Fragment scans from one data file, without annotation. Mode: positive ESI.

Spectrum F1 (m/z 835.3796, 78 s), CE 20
118.0863:3|175.1076:4|184.0736:11|232.1293:9|244.0923:2|255.1091:4|283.1037:8|301.1141:5|354.1767:14|382.1720:8|400.1827:24|418.1934:100|419.1957:10|484.1396:4

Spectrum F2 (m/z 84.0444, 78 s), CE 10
56.0496:5|84.0445:100

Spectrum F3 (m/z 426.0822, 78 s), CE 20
174.0137:3|204.0179:2|269.0444:2|296.0553:3|296.9891:2|297.0393:24|298.0412:2|314.0659:7|315.0498:100|316.0532:7|325.0381:5|328.0465:2|333.0601:4|426.0810:3

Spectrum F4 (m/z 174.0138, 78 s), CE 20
60.0558:18|70.0653:35|72.0810:18|84.0446:17|86.0966:24|116.0707:18|128.0707:22|128.1071:67|130.0652:43|132.0444:48|149.9404:12|157.0761:32|158.0601:100|174.0138:52

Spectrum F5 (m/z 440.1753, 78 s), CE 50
98.0211:3|155.0426:11|194.0535:2|211.0801:2|212.0641:100|213.0680:4|238.0798:4|266.0747:5|267.0586:5|284.0852:23|311.1325:3|323.0960:10|324.0801:11|341.1066:28

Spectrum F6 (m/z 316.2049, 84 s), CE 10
172.0968:2|212.9995:1|248.9918:2|263.1599:1|267.0024:1|316.2048:100

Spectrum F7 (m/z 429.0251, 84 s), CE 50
62.9818:22|81.0700:10|103.0130:30|132.9872:100|147.0028:9|154.9691:11|156.9871:6|156.9975:7|160.9743:7|176.9691:6|182.9766:7|212.0342:9|212.9721:6|236.9981:9

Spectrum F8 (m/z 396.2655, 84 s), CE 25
102.0914:59|154.0862:38|172.0968:65|197.1285:24|215.1390:99|216.1425:9|219.9665:8|263.1598:10|288.1918:9|290.2073:12|302.2072:6|306.2023:22|310.7206:12|396.2652:100

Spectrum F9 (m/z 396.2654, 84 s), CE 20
102.0914:8|154.0861:3|172.0969:9|197.1285:2|215.1390:19|216.1425:2|263.1606:1|290.2075:2|306.2024:4|310.7206:3|311.2224:1|324.8835:1|387.2604:1|396.2654:100

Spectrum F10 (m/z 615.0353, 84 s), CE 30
143.0008:13|161.0114:19|186.9907:22|205.0013:56|223.0119:40|248.9911:100|267.0018:82|317.0174:27|318.9967:12|337.0073:16|361.0073:17|386.9866:14|404.9971:58|423.0077:25

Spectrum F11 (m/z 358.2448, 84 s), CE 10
341.2182:1|358.2448:100

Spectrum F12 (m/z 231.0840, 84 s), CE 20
69.0700:2|70.0652:1|85.0285:2|86.0966:10|98.0966:12|100.1121:2|114.0663:2|128.1071:5|170.1176:3|185.0964:5|212.1282:5|213.0248:2|214.1439:1|231.0840:100

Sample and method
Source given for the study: Homo sapiens
Project: Recurrent unidentified spectra of human plasma (consensus spectra)
